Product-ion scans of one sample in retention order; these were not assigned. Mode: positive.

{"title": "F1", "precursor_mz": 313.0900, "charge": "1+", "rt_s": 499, "peak_mz": [107.052,109.049,163.058,181.083,207.033,208.033,209.029,210.012,211.007,223.028,224.028,225.042,226.044,227.040,233.954,241.038,242.039,243.035], "i": [206,45,34,57,185,178,343,47,40,208,249,609,606,999,29,247,291,514]}

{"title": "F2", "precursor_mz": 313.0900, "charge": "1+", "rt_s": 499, "peak_mz": [127.122,137.053,206.975,208.036,209.040,211.171,223.085,224.270,225.088,229.108,239.243,253.293,267.288,271.199,281.202,283.301,295.259,299.202], "i": [53,54,121,84,154,143,98,75,256,132,56,175,111,157,999,74,319,156]}

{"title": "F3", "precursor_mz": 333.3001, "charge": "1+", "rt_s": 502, "peak_mz": [123.132,151.126,193.113,207.102,219.091,221.233,257.276,273.203,275.081,277.261,287.322,289.129,291.219,297.207,301.057,305.183,315.268,316.189], "i": [108,596,87,95,116,95,104,107,263,138,109,162,124,123,201,100,999,580]}

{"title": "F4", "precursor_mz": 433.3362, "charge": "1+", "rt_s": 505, "peak_mz": [120.127,133.078,163.082,166.136,167.088,205.066,206.159,222.180,223.115,372.291,373.294,400.270,401.313,414.434,415.452,416.142], "i": [24,190,21,97,48,129,111,21,999,66,161,208,647,145,629,38]}

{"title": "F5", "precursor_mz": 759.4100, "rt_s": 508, "peak_mz": [133.086,177.112,283.264,284.267,401.210,701.359], "i": [144,37,999,564,189,93]}

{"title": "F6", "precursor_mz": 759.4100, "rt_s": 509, "peak_mz": [283.294,284.289,415.303,459.297,701.401,741.623,742.571], "i": [410,92,32,21,494,999,384]}

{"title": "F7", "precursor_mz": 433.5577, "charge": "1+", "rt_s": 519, "peak_mz": [114.066,133.083], "i": [45,999]}

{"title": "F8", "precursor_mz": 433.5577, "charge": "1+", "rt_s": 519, "peak_mz": [91.094,114.094,133.074,223.174,321.165,415.452,416.372], "i": [22,44,999,34,22,157,22]}

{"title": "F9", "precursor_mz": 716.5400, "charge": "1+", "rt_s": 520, "peak_mz": [133.086,134.090,177.112,283.264,284.267,285.270], "i": [168,38,28,953,999,505]}

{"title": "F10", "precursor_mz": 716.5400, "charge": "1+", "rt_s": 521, "peak_mz": [283.291,284.283,285.273,415.291,416.370,503.351,697.972,698.631,699.548], "i": [211,217,94,21,22,20,43,476,999]}

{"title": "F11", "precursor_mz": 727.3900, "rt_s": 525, "peak_mz": [290.844,569.382,591.300,597.196,599.418,604.493,610.038,631.772,639.407,641.482,653.319,667.365,669.235,683.333,690.887,708.574,709.435,710.511], "i": [126,114,132,126,112,196,527,109,219,125,140,195,999,147,215,125,399,421]}

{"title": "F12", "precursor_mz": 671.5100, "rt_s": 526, "peak_mz": [133.086,134.089,177.113,197.058,283.264,284.267,363.173,369.184,370.187,371.190,419.236,475.298,558.212,559.213,575.352,593.362,614.274,615.276], "i": [125,22,37,78,999,969,72,55,86,70,72,33,40,67,63,20,95,272]}

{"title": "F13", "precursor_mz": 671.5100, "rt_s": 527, "peak_mz": [283.295,284.274,575.399,593.364,614.343,615.316,621.334,639.361,652.973,653.612,654.494], "i": [233,185,51,101,79,262,21,54,36,302,999]}

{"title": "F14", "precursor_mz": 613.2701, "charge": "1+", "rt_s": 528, "peak_mz": [181.027,189.032,227.047,239.048,245.094,257.058,283.110,297.126,313.121,327.136,369.184,501.145,557.207,613.271], "i": [79,46,52,22,85,23,128,28,999,30,277,85,825,358]}

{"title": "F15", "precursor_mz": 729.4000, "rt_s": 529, "peak_mz": [610.687,669.436,670.561,671.386,711.592], "i": [36,59,105,999,40]}

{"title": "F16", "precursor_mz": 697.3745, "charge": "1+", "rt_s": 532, "peak_mz": [309.326,310.353,441.217,579.226,591.010,612.337,614.492,623.476,634.425,637.459,638.592,639.391,641.261,654.836,655.459,672.340,679.509,680.490], "i": [284,122,214,119,183,140,113,115,124,293,116,728,122,137,661,118,999,789]}

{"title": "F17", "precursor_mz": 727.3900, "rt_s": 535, "peak_mz": [373.297,441.381,471.184,580.551,597.390,610.203,627.717,635.122,639.380,641.624,642.316,667.492,668.730,669.495,673.799,691.687,708.938,709.621], "i": [142,224,214,180,147,700,155,310,201,141,165,404,493,999,213,179,186,445]}

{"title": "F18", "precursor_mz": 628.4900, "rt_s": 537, "peak_mz": [133.086,134.090,177.112,283.264,284.267,285.270], "i": [128,23,28,945,999,678]}

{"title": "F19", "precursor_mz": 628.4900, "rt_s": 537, "peak_mz": [283.291,284.283,285.294,610.518,611.453], "i": [109,125,83,114,999]}

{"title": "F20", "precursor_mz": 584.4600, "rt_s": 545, "peak_mz": [133.086,283.264,284.267,285.270], "i": [68,746,999,321]}

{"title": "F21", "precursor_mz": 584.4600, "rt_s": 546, "peak_mz": [283.307,284.261,566.399,567.310], "i": [81,101,999,217]}

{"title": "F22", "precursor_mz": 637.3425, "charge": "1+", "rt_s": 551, "peak_mz": [165.032,229.100,239.084,241.063,297.126,353.189,393.088,525.161,525.223,581.284,637.344], "i": [137,27,22,79,114,999,32,38,239,942,959]}

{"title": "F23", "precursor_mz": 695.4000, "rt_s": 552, "peak_mz": [133.086,353.187,581.280,637.343,695.395], "i": [37,54,168,999,462]}

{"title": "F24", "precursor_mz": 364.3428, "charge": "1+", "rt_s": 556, "peak_mz": [151.025,165.099,277.253,304.288,305.200,307.117,308.156,322.336,323.294,329.262,346.208,347.313], "i": [84,598,36,22,112,27,26,25,24,39,170,999]}

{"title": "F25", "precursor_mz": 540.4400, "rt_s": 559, "peak_mz": [133.086,134.089,177.113,283.264,284.267,285.270], "i": [79,22,22,806,999,960]}

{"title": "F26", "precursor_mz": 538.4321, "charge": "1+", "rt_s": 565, "peak_mz": [184.086,283.291,520.784,521.460], "i": [70,164,211,999]}

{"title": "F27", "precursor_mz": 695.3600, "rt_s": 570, "peak_mz": [131.994,133.086,184.074,185.077,218.883,225.927,277.938,309.279,460.533,637.306,657.416], "i": [23,123,999,166,32,26,29,60,29,134,26]}

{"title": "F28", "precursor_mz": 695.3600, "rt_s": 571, "peak_mz": [184.053,185.107,309.382,524.975,533.096,565.215,571.721,609.933,619.388,633.061,635.394,636.531,637.485,639.275,649.728,651.431,659.344,677.357], "i": [999,155,140,135,125,169,153,195,118,137,439,131,426,190,104,131,145,453]}

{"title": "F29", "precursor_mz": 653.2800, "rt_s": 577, "peak_mz": [329.098,385.161,409.065,541.159,597.222,653.284], "i": [83,40,64,334,999,806]}

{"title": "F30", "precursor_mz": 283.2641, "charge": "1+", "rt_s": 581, "peak_mz": [73.106,95.109,133.078,135.165,177.132,195.237,209.222,211.257,237.219,247.273,248.301,265.238,266.279], "i": [41,25,27,27,44,21,22,89,27,117,136,275,999]}

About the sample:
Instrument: LTQ Velos ETD
Run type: pooled QC
Method: LC-MS/MS lipidomics, positive mode
Study: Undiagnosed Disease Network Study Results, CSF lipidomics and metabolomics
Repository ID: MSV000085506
